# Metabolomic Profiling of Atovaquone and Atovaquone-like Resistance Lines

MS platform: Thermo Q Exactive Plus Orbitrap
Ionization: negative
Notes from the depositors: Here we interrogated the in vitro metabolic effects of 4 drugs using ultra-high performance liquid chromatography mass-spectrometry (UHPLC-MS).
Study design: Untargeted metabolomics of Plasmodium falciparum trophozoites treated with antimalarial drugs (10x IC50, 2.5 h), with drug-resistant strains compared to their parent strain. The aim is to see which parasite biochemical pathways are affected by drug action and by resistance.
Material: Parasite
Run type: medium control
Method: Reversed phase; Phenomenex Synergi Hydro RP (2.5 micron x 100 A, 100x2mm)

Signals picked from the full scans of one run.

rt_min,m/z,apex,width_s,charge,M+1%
0.72,117.929,3.0e5,21,-,-
0.72,192.088,1.2e5,54,-,-
0.73,202.987,1.7e5,6,-,-
0.73,274.918,1.1e5,7,-,-
0.75,236.992,4.2e5,4,1,3
0.75,258.940,9.2e4,4,1,21
0.76,517.003,3.1e5,3,1,21
0.76,187.010,2.3e5,5,1,5
0.76,176.981,2.1e5,4,1,4
0.76,379.004,1.9e5,4,1,28
0.76,220.996,1.8e5,5,1,6
0.76,229.056,1.4e5,5,1,8
0.76,245.034,1.1e5,6,-,-
0.76,394.981,9.8e4,4,1,14
0.76,344.999,9.0e4,4,-,-
0.76,532.981,8.5e4,3,-,-
0.77,501.026,4.7e5,3,1,30
0.77,301.026,4.3e5,4,1,23
0.77,485.048,2.0e5,3,1,45
0.77,329.021,1.6e5,4,1,25
0.77,318.992,1.1e5,3,1,19
0.77,346.036,9.2e4,4,1,29
0.78,583.029,1.3e5,3,1,39
0.78,599.007,9.8e4,3,1,29
0.79,441.018,5.3e5,3,1,18
0.79,202.028,3.7e5,6,1,6
0.79,425.040,3.0e5,3,1,25
0.79,456.995,1.9e5,3,1,14
0.79,538.998,1.3e5,4,-,-
0.79,269.013,1.0e5,4,-,-
0.80,284.029,3.3e5,9,1,27
0.80,507.043,3.3e5,3,1,32
0.80,523.020,2.7e5,4,1,23
0.80,589.046,1.8e5,4,1,32
0.80,605.024,1.7e5,3,1,25
0.80,671.049,8.8e4,4,1,32
0.81,687.027,9.4e4,3,1,29
0.82,529.037,5.5e5,21,1,25
0.82,545.015,4.1e5,9,1,14
0.82,709.021,1.9e5,15,1,25
0.82,693.044,1.7e5,9,-,-
0.83,627.018,2.7e5,22,1,17
0.83,611.041,2.7e5,21,1,30
0.85,117.929,8.4e4,4,-,-
0.87,791.024,1.1e5,16,-,-
0.87,775.047,8.8e4,13,1,42
0.89,140.999,1.9e5,4,-,-
0.90,158.939,1.4e5,14,-,-
0.94,141.028,1.7e5,6,-,-
0.97,141.000,2.0e5,6,-,-
0.99,141.033,2.4e5,11,-,-
1.00,141.034,2.0e5,3,-,-
1.00,116.928,1.7e5,4,-,-
1.00,141.005,1.6e5,10,-,-
1.00,174.107,1.1e5,15,-,-
1.00,140.987,9.5e4,2,-,-
1.03,140.999,3.2e5,4,-,-
1.03,140.987,1.1e5,5,-,-
1.04,180.088,3.2e5,9,-,-
1.04,419.113,2.9e5,21,1,17
1.04,209.004,1.6e5,15,-,-
1.04,131.082,9.8e4,17,-,-
1.05,141.033,3.3e5,6,1,5
1.08,583.119,2.3e5,20,1,24
1.08,747.126,1.5e5,20,-,-
1.08,141.046,1.1e5,8,-,-
1.09,141.029,2.7e5,6,-,-
1.09,140.987,1.3e5,7,-,-
1.11,141.000,3.8e5,3,-,-
1.11,140.995,1.4e5,3,-,-
1.11,140.987,1.2e5,2,-,-
1.12,715.540,1.4e5,12,-,-
1.12,579.063,1.2e5,8,-,-
1.13,127.001,5.4e5,22,1,4
1.13,553.037,4.5e5,11,-,-
1.13,141.034,3.9e5,7,-,-
1.13,665.123,1.9e5,20,-,-
1.13,141.037,1.2e5,5,-,-
1.13,701.023,1.0e5,11,-,-
1.14,756.040,3.8e5,12,2,47
1.14,764.027,1.9e5,9,2,53
1.14,537.016,1.7e5,17,1,23
1.14,141.047,1.6e5,6,-,-
1.14,619.020,1.3e5,16,-,-
1.14,141.051,9.0e4,5,-,-
1.15,373.010,3.1e5,18,-,-
1.15,717.043,2.4e5,13,-,-
1.15,797.543,2.0e5,11,-,-
1.15,723.025,1.5e5,7,-,-
1.15,664.983,1.4e5,8,-,-
1.15,746.986,1.1e5,8,1,25
1.15,719.120,1.0e5,10,1,20
1.16,141.004,1.7e5,3,-,-
1.16,637.117,1.4e5,11,1,28
1.16,674.037,1.3e5,12,1,17
1.16,140.987,1.2e5,5,-,-
1.18,131.046,1.9e5,2,-,-
1.18,104.035,1.0e5,2,-,-
1.20,127.001,3.0e5,2,-,-
1.24,212.054,2.8e5,3,-,-
1.25,141.046,1.5e5,11,-,-
1.25,500.977,1.5e5,4,-,-
1.25,418.974,1.3e5,5,-,-
1.26,127.001,5.9e5,9,-,-
1.26,291.007,3.9e5,18,-,-
1.26,333.054,2.5e5,15,-,-
1.26,455.013,2.1e5,17,-,-
1.26,415.057,1.9e5,6,-,-
1.26,651.006,1.3e5,4,-,-
1.27,251.051,3.1e5,16,-,-
1.27,271.081,2.8e5,4,-,-
1.27,517.090,2.6e5,3,-,-
1.27,284.029,2.6e5,5,1,27
1.27,681.096,2.3e5,4,1,46
1.27,763.099,1.9e5,3,1,39
1.27,760.060,1.7e5,5,-,-
1.27,678.057,1.6e5,7,-,-
1.27,560.989,1.4e5,5,-,-
1.27,497.060,1.3e5,6,-,-
1.28,432.047,5.5e5,6,1,20
1.28,627.018,5.5e5,5,1,24
1.28,145.098,4.8e5,9,-,-
1.28,529.037,4.8e5,5,1,23
1.28,541.061,4.7e5,5,1,21
1.28,318.068,4.6e5,5,1,9
1.28,610.069,3.4e5,6,1,23
1.28,263.097,3.2e5,4,1,16
1.28,400.071,3.0e5,4,-,-
1.28,623.064,3.0e5,5,-,-
1.28,709.021,2.8e5,5,1,30
1.28,596.054,2.6e5,6,1,18
1.28,353.084,2.5e5,4,-,-
1.28,611.041,2.4e5,5,1,40
1.28,705.067,2.3e5,5,1,19
1.28,435.087,2.3e5,4,-,-
1.28,209.004,2.3e5,17,-,-
1.28,402.037,2.2e5,6,-,-
1.28,397.119,1.9e5,5,-,-
1.28,202.026,1.9e5,3,-,-
1.28,174.101,1.9e5,5,-,-
1.28,238.031,1.8e5,7,-,-
1.28,482.074,1.6e5,5,-,-
1.28,369.076,1.6e5,5,-,-
1.28,140.779,1.5e5,5,-,-
1.28,791.024,1.5e5,4,-,-
1.28,222.134,1.5e5,4,-,-
1.28,478.985,1.5e5,5,-,-
1.28,462.037,1.4e5,5,-,-
1.28,787.070,1.4e5,6,-,-
1.28,507.007,1.4e5,7,-,-
1.28,258.047,1.4e5,4,-,-
1.28,589.010,1.4e5,6,-,-
1.28,256.104,1.3e5,5,-,-
1.28,786.075,1.3e5,6,-,-
1.28,533.082,1.2e5,4,-,-
1.28,451.079,1.1e5,5,-,-
1.28,564.077,1.1e5,4,-,-
1.28,158.989,1.1e5,9,-,-
1.28,671.013,1.1e5,5,-,-
1.28,648.046,1.0e5,5,-,-
1.28,561.125,1.0e5,3,-,-
1.28,451.201,9.6e4,5,-,-
1.28,448.022,9.1e4,3,-,-
1.28,642.992,9.1e4,5,-,-
1.28,385.054,8.9e4,5,-,-
1.29,719.083,6.8e5,5,1,25
1.29,528.066,5.8e5,6,-,-
1.29,459.058,5.5e5,6,1,11
1.29,514.050,4.5e5,6,1,16
1.29,321.080,4.1e5,7,1,12
1.29,320.034,3.0e5,7,1,12
1.29,314.144,2.9e5,5,-,-
1.29,540.066,2.8e5,6,-,-
1.29,489.048,2.3e5,6,-,-
1.29,599.093,2.2e5,4,1,46
1.29,692.072,2.2e5,5,-,-
1.29,587.165,1.9e5,5,-,-
1.29,347.216,1.8e5,3,-,-
1.29,484.040,1.8e5,6,-,-
1.29,325.042,1.6e5,7,-,-
1.29,342.065,1.5e5,5,-,-
1.29,127.996,1.4e5,5,-,-
1.29,751.171,1.4e5,5,-,-
1.29,284.098,1.4e5,8,-,-
1.29,156.078,1.3e5,5,-,-
1.29,774.075,1.3e5,5,-,-
1.29,533.204,1.2e5,3,-,-
1.29,735.057,1.2e5,6,-,-
1.29,615.207,1.2e5,3,-,-
1.29,424.069,1.1e5,3,-,-
1.29,566.043,1.1e5,6,-,-
1.29,369.198,1.1e5,5,-,-
1.29,544.040,1.0e5,7,-,-
1.29,577.102,9.5e4,3,-,-
1.29,340.050,9.4e4,5,-,-
1.29,479.122,9.1e4,3,-,-
1.29,626.044,8.6e4,5,-,-
1.29,646.080,8.5e4,3,-,-
1.30,341.155,3.3e5,7,1,16
1.30,505.161,2.1e5,5,-,-
1.30,571.051,1.8e5,6,-,-
1.30,669.168,1.7e5,5,-,-
1.30,704.072,1.7e5,6,-,-
1.30,300.129,1.4e5,5,-,-
1.30,653.054,1.4e5,6,-,-
1.30,396.147,9.6e4,6,-,-
1.30,549.060,9.6e4,5,-,-
1.30,467.057,9.4e4,5,-,-
1.30,225.099,9.1e4,5,-,-
1.31,376.060,6.5e5,7,1,10
1.31,127.051,4.6e5,9,-,-
1.31,458.063,4.5e5,6,1,9
1.31,245.075,3.4e5,7,-,-
1.31,622.069,2.2e5,6,-,-
1.31,423.158,1.9e5,6,-,-
1.31,319.173,1.5e5,7,-,-
1.31,322.113,1.5e5,3,-,-
1.31,532.111,1.1e5,5,-,-
1.31,723.128,1.0e5,3,-,-
1.31,327.140,9.6e4,7,-,-
1.31,141.047,9.3e4,7,-,-
1.31,141.039,9.1e4,7,-,-
1.32,113.036,5.0e5,10,-,-
1.32,298.114,2.7e5,7,-,-
1.32,114.020,2.3e5,6,-,-
1.32,407.045,2.2e5,7,-,-
1.32,425.005,1.9e5,8,-,-
1.32,477.119,1.5e5,5,-,-
1.32,243.038,1.5e5,7,-,-
1.32,354.089,1.3e5,7,-,-
1.32,529.069,1.2e5,5,-,-
1.32,380.034,1.2e5,6,-,-
1.32,436.092,1.1e5,6,-,-
1.32,518.095,1.1e5,6,-,-
1.32,231.060,1.0e5,8,-,-
1.32,216.028,9.2e4,7,-,-
1.32,463.103,8.8e4,4,-,-
1.32,311.109,8.5e4,9,-,-
1.33,272.086,6.6e5,7,1,8
1.33,259.091,5.8e5,5,-,-
1.33,299.097,3.5e5,8,1,9
1.33,343.001,3.2e5,8,-,-
1.33,325.125,3.1e5,8,-,-
1.33,395.116,2.3e5,6,1,17
1.33,271.091,1.9e5,5,-,-
1.33,368.105,1.6e5,6,-,-
1.33,258.070,1.3e5,6,-,-
1.33,559.122,1.2e5,5,-,-
1.33,574.054,1.1e5,6,-,-
1.33,228.062,1.1e5,6,-,-
1.33,310.114,1.0e5,7,-,-
1.33,257.075,8.9e4,8,-,-
1.34,260.998,5.5e5,12,-,-
1.34,328.045,4.3e5,6,1,11
1.34,298.102,2.9e5,6,-,-
1.34,410.048,2.6e5,8,-,-
1.34,492.050,1.4e5,6,-,-
1.34,380.105,1.2e5,4,-,-
1.34,381.100,1.2e5,6,-,-
1.34,450.108,1.2e5,5,-,-
1.35,128.035,3.9e5,8,-,-
1.35,332.090,1.5e5,6,-,-
1.35,338.071,1.0e5,6,-,-
1.35,284.086,9.7e4,5,-,-
1.36,337.099,2.2e5,6,-,-
1.36,146.059,1.6e5,8,-,-
1.36,610.119,1.5e5,8,-,-
1.36,392.153,1.5e5,8,-,-
1.36,622.048,1.0e5,9,-,-
1.36,502.077,9.0e4,8,-,-
1.36,474.155,8.9e4,9,-,-
1.37,268.091,3.4e5,7,1,11
1.37,141.034,2.2e5,4,-,-
1.37,419.103,1.4e5,6,-,-
1.37,501.105,1.1e5,6,-,-
1.37,420.074,1.0e5,7,-,-
1.37,774.125,8.9e4,7,-,-
1.37,241.080,3.6e5,7,1,12
1.37,688.078,3.6e5,10,1,22
1.37,446.113,2.9e5,7,1,14
1.37,310.149,2.4e5,8,1,20
1.37,528.116,2.2e5,7,1,20
1.37,301.084,1.4e5,6,-,-
1.37,692.122,1.0e5,8,-,-
1.37,349.099,9.7e4,6,-,-
1.38,606.074,6.0e5,9,1,21
1.38,364.110,4.4e5,6,-,-
1.38,294.119,3.4e5,6,-,-
1.38,267.096,2.6e5,6,-,-
1.38,661.117,1.8e5,6,1,24
1.38,540.045,1.4e5,9,1,22
1.38,743.120,1.2e5,6,-,-
1.38,350.094,1.1e5,8,-,-
1.38,294.036,1.1e5,7,-,-
1.39,333.104,5.9e5,6,1,13
1.39,415.107,4.7e5,6,1,14
1.39,497.110,3.9e5,6,1,15
1.39,162.077,3.5e5,9,-,-
1.39,579.113,2.9e5,6,1,25
1.39,212.033,1.5e5,8,-,-
1.39,323.083,1.2e5,8,-,-
1.39,227.078,1.1e5,8,-,-
1.39,182.043,1.0e5,6,-,-
1.39,405.087,8.6e4,8,-,-
1.40,376.039,1.8e5,9,-,-
1.40,458.042,1.7e5,9,-,-
1.40,186.052,1.6e5,12,-,-
1.41,146.065,5.7e5,11,-,-
1.43,770.080,2.3e5,10,-,-
1.46,141.028,1.4e5,10,-,-
1.47,217.003,4.0e5,9,-,-
1.49,141.000,1.5e5,12,-,-
1.53,278.064,4.8e5,3,1,13
1.53,608.090,3.9e5,4,1,17
1.53,690.093,2.0e5,3,1,22
1.53,417.124,1.3e5,5,-,-
1.53,772.096,1.3e5,3,-,-
1.53,460.058,1.2e5,4,-,-
1.53,542.060,9.9e4,3,-,-
1.53,499.127,9.0e4,4,-,-
1.54,253.117,4.8e5,6,1,12
1.54,665.148,2.3e5,3,-,-
1.54,378.055,1.5e5,4,-,-
1.54,116.058,1.5e5,2,-,-
1.54,747.151,1.2e5,3,-,-
1.54,296.052,1.1e5,12,-,-
1.54,448.129,1.0e5,4,-,-
1.55,583.145,4.6e5,4,1,20
1.55,366.126,2.0e5,11,-,-
1.55,722.205,2.0e5,8,1,30
1.55,394.168,1.2e5,12,-,-
1.55,325.099,8.6e4,11,-,-
1.56,335.123,4.6e5,5,1,17
1.56,640.202,4.0e5,8,1,25
1.56,214.049,2.7e5,3,1,10
1.56,199.072,1.0e5,9,-,-
1.56,474.182,9.8e4,5,-,-
1.57,270.107,6.7e5,8,1,9
1.57,257.112,5.3e5,8,-,-
1.57,269.112,2.8e5,7,1,12
1.57,779.263,1.9e5,8,1,37
1.57,293.123,1.7e5,8,1,13
1.57,562.244,1.3e5,5,1,22
1.57,409.168,1.1e5,6,-,-
1.57,290.183,9.9e4,6,-,-
1.57,313.140,9.5e4,5,1,27
1.57,631.231,8.4e4,5,-,-
1.58,312.165,6.8e5,8,1,12
1.58,672.315,4.9e5,4,1,28
1.58,754.318,4.8e5,5,1,28
1.58,212.059,4.1e5,5,-,-
1.58,117.069,4.0e5,6,1,8
1.58,271.106,3.7e5,5,1,11
1.58,520.219,3.2e5,4,1,17
1.58,423.184,2.5e5,6,1,16
1.58,256.130,2.3e5,5,-,-
1.58,200.079,2.0e5,9,-,-
1.58,451.226,1.8e5,6,1,19
1.58,174.030,1.7e5,8,-,-
1.58,410.167,1.5e5,4,-,-
1.58,435.112,1.1e5,8,-,-
1.58,382.157,9.7e4,5,-,-
1.58,549.227,9.4e4,5,-,-
1.59,697.260,3.7e5,6,1,33
1.59,406.104,1.2e5,12,-,-
1.59,403.141,9.5e4,5,-,-
1.59,268.068,9.3e4,7,-,-
1.60,156.103,2.5e5,19,-,-
1.60,346.083,1.4e5,12,-,-
1.60,353.109,1.2e5,7,1,21
1.60,197.065,1.0e5,2,-,-
1.60,279.156,9.2e4,11,-,-
1.61,184.059,3.9e5,8,1,7
1.61,208.119,3.0e5,6,1,11
1.61,420.142,2.9e5,8,1,16
1.61,237.145,2.1e5,8,-,-
1.61,463.162,2.0e5,8,1,19
1.61,559.203,1.8e5,7,1,18
1.61,111.020,1.6e5,11,-,-
1.61,116.094,1.3e5,3,-,-
1.61,116.050,1.2e5,4,-,-
1.61,492.170,1.0e5,6,-,-
1.61,505.186,1.0e5,7,-,-
1.61,255.989,9.6e4,8,-,-
1.64,154.062,2.8e5,11,-,-
1.65,297.107,1.4e5,5,-,-
1.65,747.151,1.3e5,6,1,23
1.65,116.085,1.2e5,6,-,-
1.65,274.061,1.2e5,11,-,-
1.67,141.034,1.5e5,5,-,-
1.67,141.000,1.1e5,3,-,-
1.68,526.087,6.2e5,7,-,-
1.68,172.073,3.9e5,7,1,8
1.68,240.049,1.5e5,5,-,-
1.69,118.051,3.4e5,19,-,-
1.69,104.035,3.1e5,16,-,-
1.69,608.090,2.9e5,8,1,21
1.69,146.082,1.9e5,16,-,-
1.69,690.093,1.6e5,8,-,-
1.70,255.107,4.5e5,15,-,-
